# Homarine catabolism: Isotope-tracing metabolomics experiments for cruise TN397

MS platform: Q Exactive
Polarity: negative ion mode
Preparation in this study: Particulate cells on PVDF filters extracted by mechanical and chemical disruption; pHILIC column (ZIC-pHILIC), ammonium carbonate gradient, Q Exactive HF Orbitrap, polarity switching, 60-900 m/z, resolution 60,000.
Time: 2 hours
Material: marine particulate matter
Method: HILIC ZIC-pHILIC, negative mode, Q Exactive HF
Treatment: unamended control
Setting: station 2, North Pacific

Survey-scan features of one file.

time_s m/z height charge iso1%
113 183.102 1.6e5 - -
113 180.033 1.0e5 - -
113 146.046 6.4e4 - -
113 61.037 5.6e4 - -
113 227.202 5.5e4 - -
113 107.060 5.2e4 - -
113 169.014 4.7e4 - -
114 107.049 9.6e4 - -
114 287.129 5.8e4 - -
114 165.091 5.3e4 - -
115 163.039 1.4e5 - -
115 94.004 7.5e4 - -
115 221.154 5.1e4 - -
115 150.030 4.8e4 - -
116 76.987 4.2e5 - -
116 305.124 1.1e5 - -
116 158.072 1.0e5 - -
116 165.019 7.0e4 - -
116 215.093 6.6e4 - -
116 93.044 5.5e4 - -
117 159.102 7.7e4 - -
117 164.035 3.7e4 - -
118 138.019 1.1e5 - -
119 98.955 2.1e5 - -
119 61.027 1.0e5 - -
120 131.070 3.2e5 - -
120 219.052 2.0e5 - -
120 137.940 1.6e5 - -
120 169.051 7.8e4 - -
121 248.766 6.3e4 - -
121 211.912 5.7e4 - -
121 139.003 5.3e4 - -
121 245.103 1.6e5 - -
121 226.967 3.9e4 - -
122 108.019 3.7e5 - -
122 108.056 3.7e5 - -
122 99.019 3.6e5 - -
122 96.056 3.6e5 - -
122 84.019 3.5e5 - -
122 138.066 3.5e5 - -
122 134.071 3.0e5 - -
122 125.035 2.7e5 - -
122 135.067 2.6e5 - -
122 149.046 2.5e5 - -
122 98.035 2.4e5 - -
122 94.004 2.2e5 - -
122 94.029 2.0e5 - -
122 161.046 1.9e5 - -
122 137.035 1.9e5 - -
122 140.046 1.8e5 - -
122 94.040 1.7e5 - -
122 73.016 1.6e5 - -
122 137.046 1.5e5 - -
122 152.046 1.5e5 - -
122 138.030 1.4e5 - -
122 117.020 1.4e5 - -
122 126.030 1.4e5 - -
122 151.062 1.3e5 - -
122 110.024 1.1e5 - -
122 123.019 1.1e5 - -
122 139.050 1.0e5 - -
122 149.082 9.5e4 - -
122 216.089 9.2e4 - -
122 96.019 8.9e4 - -
122 99.055 8.9e4 - -
122 93.019 8.5e4 - -
122 115.050 8.2e4 - -
122 112.039 7.7e4 - -
122 188.057 7.1e4 - -
122 147.030 6.8e4 - -
122 211.073 6.0e4 - -
122 159.030 5.2e4 - -
122 112.014 5.1e4 - -
122 180.077 4.8e4 - -
122 178.062 4.6e4 - -
122 129.030 4.5e4 - -
122 176.094 3.9e4 - -
123 157.086 9.8e4 - -
123 141.018 8.7e4 - -
123 164.046 7.1e4 - -
123 150.030 6.8e4 - -
123 95.975 5.8e4 - -
123 227.105 5.1e4 - -
123 155.035 4.9e4 - -
123 113.060 4.6e4 - -
123 151.050 4.5e4 - -
124 173.118 1.2e5 - -
124 239.140 7.6e4 - -
124 109.065 6.7e4 - -
124 157.011 5.0e4 - -
125 121.059 6.8e4 - -
125 230.105 5.8e4 - -
126 123.067 2.1e5 - -
126 104.024 2.0e5 - -
126 107.037 1.8e5 - -
126 160.062 1.7e5 - -
126 76.003 1.7e5 - -
126 188.094 1.5e5 - -
126 214.081 1.4e5 - -
126 109.051 1.3e5 - -
126 79.029 1.3e5 - -
126 133.059 1.0e5 - -
126 146.054 1.0e5 - -
126 146.046 9.1e4 - -
126 196.062 8.1e4 - -
126 143.035 8.0e4 - -
126 176.082 8.0e4 - -
126 199.073 7.6e4 - -
126 93.028 7.2e4 - -
126 203.093 7.1e4 - -
126 228.089 6.8e4 - -
126 125.071 6.7e4 - -
126 201.089 6.3e4 - -
126 96.044 6.3e4 - -
126 110.071 6.0e4 - -
126 74.993 5.3e4 - -
126 148.070 5.2e4 - -
126 131.043 4.1e4 - -
127 114.935 7.5e4 - -
127 221.155 6.9e4 - -
127 100.003 6.1e4 - -
127 128.034 6.0e4 - -
127 111.044 4.7e4 - -
128 115.039 2.5e5 - -
128 193.108 2.1e5 - -
129 105.055 1.1e5 - -
129 115.003 5.2e4 - -
130 237.124 3.7e5 - -
130 256.236 1.5e5 - -
130 210.078 6.5e4 - -
131 138.066 1.8e5 - -
131 162.902 1.6e5 - -
131 127.039 5.2e4 - -
131 164.899 8.7e4 - -
131 151.039 5.4e4 - -
131 261.135 4.7e4 - -
132 169.086 5.2e4 - -
133 93.000 3.6e5 - -
133 74.990 2.8e5 - -
133 92.020 2.6e5 - -
133 93.018 1.8e5 - -
133 80.011 5.3e4 - -
133 125.060 4.1e4 - -
134 283.119 8.8e4 - -
134 241.072 7.7e4 - -
134 61.043 4.9e4 - -
136 201.124 2.2e5 - -
136 199.061 2.1e5 - -
136 173.045 2.1e5 - -
136 143.070 1.6e5 - -
136 128.083 9.1e4 - -
136 156.996 8.2e4 - -
136 141.055 5.6e4 - -
136 123.044 4.9e4 - -
137 208.110 3.5e5 - -
137 187.061 3.2e5 - -
137 117.055 2.5e5 - -
137 231.135 1.2e5 - -
137 99.044 1.2e5 - -
137 201.077 1.0e5 - -
137 155.035 8.0e4 - -
137 113.023 7.8e4 - -
137 96.044 5.0e4 - -
137 185.046 3.8e4 - -
138 357.062 4.1e5 - -
138 129.055 2.5e5 - -
138 221.068 2.3e5 - -
138 99.008 1.7e5 - -
138 187.108 1.5e5 - -
138 258.146 7.4e4 - -
138 111.044 7.0e4 - -
138 152.985 6.1e4 - -
138 187.097 5.2e4 - -
138 115.003 4.1e4 - -
139 169.098 2.2e5 - -
139 289.093 1.4e5 - -
139 90.970 7.3e4 - -
139 134.046 6.8e4 - -
139 217.119 4.8e4 - -
141 134.046 9.6e4 - -
141 74.993 8.9e4 - -
142 117.018 4.9e4 - -
142 311.169 4.1e4 - -
143 125.071 4.7e4 - -
143 213.012 3.9e4 - -
144 122.035 3.2e5 - -
144 168.049 1.4e5 - -
144 78.918 3.8e4 - -
145 91.039 6.0e4 - -
145 100.003 5.2e4 - -
147 61.004 9.9e4 - -
148 127.003 9.2e4 - -
148 188.057 5.8e4 - -
148 61.005 5.2e4 - -
148 239.113 4.8e4 - -
148 117.020 4.7e4 - -
149 238.128 4.6e4 - -
150 248.766 4.3e4 - -
152 154.998 8.2e4 - -
152 114.935 4.8e4 - -
152 111.008 4.5e4 - -
153 112.014 4.7e4 - -
154 199.073 6.9e4 - -
154 139.050 5.8e4 - -
154 146.046 3.7e4 - -
155 136.051 4.3e5 - -
155 61.001 4.0e5 - -
155 122.035 2.7e5 - -
155 61.027 8.5e4 - -
155 169.051 6.8e4 - -
155 140.046 6.2e4 - -
155 150.030 5.4e4 - -
155 112.039 5.1e4 - -
155 112.051 4.9e4 - -
155 176.057 4.3e4 - -
155 93.028 4.1e4 - -
156 191.057 3.9e4 - -
157 122.035 3.1e5 - -
157 114.935 7.5e4 - -
157 164.046 6.7e4 - -
157 178.061 5.4e4 - -
157 227.202 4.3e4 - -
157 139.937 4.3e4 - -
157 158.035 4.0e4 - -
160 116.933 6.6e4 - -
160 121.059 4.8e4 - -
160 143.070 4.4e4 - -
162 114.935 1.8e5 - -
162 122.024 1.7e5 - -
163 214.080 2.1e5 - -
163 112.014 1.7e5 - -
163 157.007 1.5e5 - -
163 128.009 1.2e5 - -
163 82.960 1.1e5 - -
163 337.906 9.9e4 - -
163 101.035 7.6e4 - -
163 212.017 7.0e4 - -
163 283.637 6.9e4 - -
163 135.043 4.7e4 - -
164 112.998 2.5e5 - -
164 215.074 2.4e5 - -
164 68.024 1.6e5 - -
164 93.020 1.6e5 - -
164 92.049 1.5e5 - -
164 205.159 1.5e5 - -
164 96.019 1.1e5 - -
164 227.058 5.6e4 - -
164 157.011 5.3e4 - -
164 117.055 5.3e4 - -
165 138.066 3.3e5 - -
165 84.019 1.8e5 - -
165 160.051 1.6e5 - -
165 76.003 1.4e5 - -
165 156.056 1.3e5 - -
165 184.062 1.3e5 - -
165 119.035 1.1e5 - -
165 94.040 1.1e5 - -
165 204.089 8.4e4 - -
165 147.030 7.8e4 - -
165 94.004 7.6e4 - -
165 203.093 7.5e4 - -
165 117.045 7.1e4 - -
165 115.029 7.0e4 - -
165 126.030 6.6e4 - -
165 134.059 6.6e4 - -
165 78.918 6.4e4 - -
165 61.043 6.3e4 - -
165 221.154 6.2e4 - -
165 212.132 6.1e4 - -
165 141.001 1.7e5 - -
165 100.003 5.6e4 - -
166 148.112 6.1e4 - -
166 164.046 5.7e4 - -
166 146.965 4.9e4 - -
166 128.034 4.3e4 - -
167 91.021 3.3e5 - -
168 115.003 4.9e4 - -
169 170.996 7.2e4 - -
170 61.027 1.2e5 - -
170 134.894 5.1e4 - -
171 336.328 7.5e4 - -
171 114.055 4.7e4 - -
172 134.059 7.5e4 - -
172 115.014 5.1e4 - -
173 211.912 8.6e4 - -
173 204.089 8.1e4 - -
173 123.959 4.1e4 - -
174 214.081 1.5e5 - -
174 99.008 6.6e4 - -
174 248.766 6.1e4 - -
174 111.030 5.9e4 - -
175 199.073 9.7e4 - -
175 131.043 7.9e4 - -
175 126.952 6.2e4 - -
175 125.071 5.4e4 - -
175 212.876 4.5e4 - -
176 201.078 7.8e4 - -
176 137.046 7.5e4 - -
176 96.044 5.7e4 - -
176 228.070 9.5e4 - -
176 114.935 8.2e4 - -
176 90.970 4.7e4 - -
177 182.047 5.4e4 - -
178 183.067 9.6e4 - -
178 147.030 8.5e4 - -
178 210.078 8.2e4 - -
178 293.176 7.4e4 - -
179 123.019 8.5e4 - -
180 188.057 8.8e4 - -
180 134.046 8.7e4 - -
180 121.059 7.7e4 - -
180 203.093 5.7e4 - -
180 107.049 5.1e4 - -
180 146.965 4.1e4 - -
180 178.062 4.0e4 - -
181 212.236 8.1e4 - -
181 249.179 5.5e4 - -
183 133.991 2.4e5 - -
183 80.011 5.1e4 - -
184 93.008 2.7e5 - -
184 69.008 2.6e5 - -
184 120.019 1.2e5 - -
184 94.004 7.6e4 - -
184 96.044 7.3e4 - -
184 159.030 6.7e4 - -
184 126.030 3.8e4 - -
185 67.029 2.8e5 - -
185 134.071 2.8e5 - -
185 108.019 2.7e5 - -
185 108.056 2.7e5 - -
185 135.067 2.6e5 - -
185 110.043 1.5e5 - -
185 160.062 1.5e5 - -
185 146.035 1.3e5 - -
185 202.073 1.3e5 - -
185 117.019 1.3e5 - -
185 133.040 1.3e5 - -
185 108.039 1.3e5 - -
185 204.089 1.1e5 - -
185 146.046 1.1e5 - -
185 85.040 1.0e5 - -
185 94.040 1.0e5 - -
185 155.035 9.2e4 - -
185 143.035 8.9e4 - -
185 83.043 8.8e4 - -
185 137.046 7.4e4 - -
185 119.035 6.3e4 - -
185 211.073 6.3e4 - -
185 149.082 6.0e4 - -
185 112.039 5.1e4 - -
185 93.028 4.8e4 - -
185 176.082 4.8e4 - -
185 99.044 4.6e4 - -
186 157.011 5.2e4 - -
187 201.089 6.8e4 - -
188 473.283 3.9e4 - -
189 146.054 8.0e4 - -
189 100.003 5.3e4 - -
190 61.005 8.7e4 - -
190 114.935 7.1e4 - -
190 172.957 4.8e4 - -
190 128.034 4.4e4 - -
191 147.030 8.6e4 - -
191 140.046 7.9e4 - -
191 154.061 5.1e4 - -
191 187.073 4.9e4 - -
191 151.050 4.8e4 - -
191 115.014 4.3e4 - -
193 136.990 5.8e4 - -
193 117.055 3.9e4 - -
194 115.006 4.3e4 - -
194 151.039 4.2e4 - -
194 115.003 4.0e4 - -
195 72.992 9.3e4 - -
195 76.003 9.2e4 - -
195 117.019 7.4e4 - -
195 74.993 6.2e4 - -
196 289.093 7.0e4 - -
196 146.965 5.8e4 - -
196 222.969 5.6e4 - -
196 61.009 5.5e4 - -
196 123.954 4.3e4 - -
196 337.906 4.2e4 - -
197 473.282 3.7e4 - -
198 61.036 1.8e5 - -
198 174.067 8.3e4 - -
198 119.035 7.7e4 - -
198 169.051 7.1e4 - -
199 173.046 1.5e5 - -
199 127.050 1.3e5 - -
199 94.004 9.8e4 - -
199 164.046 7.6e4 - -
199 109.941 4.9e4 - -
200 248.767 5.4e4 - -
201 93.045 1.2e5 - -
201 213.089 1.2e5 - -
201 125.071 7.6e4 - -
201 149.082 4.9e4 - -
201 211.073 4.5e4 - -
202 170.996 8.1e4 - -
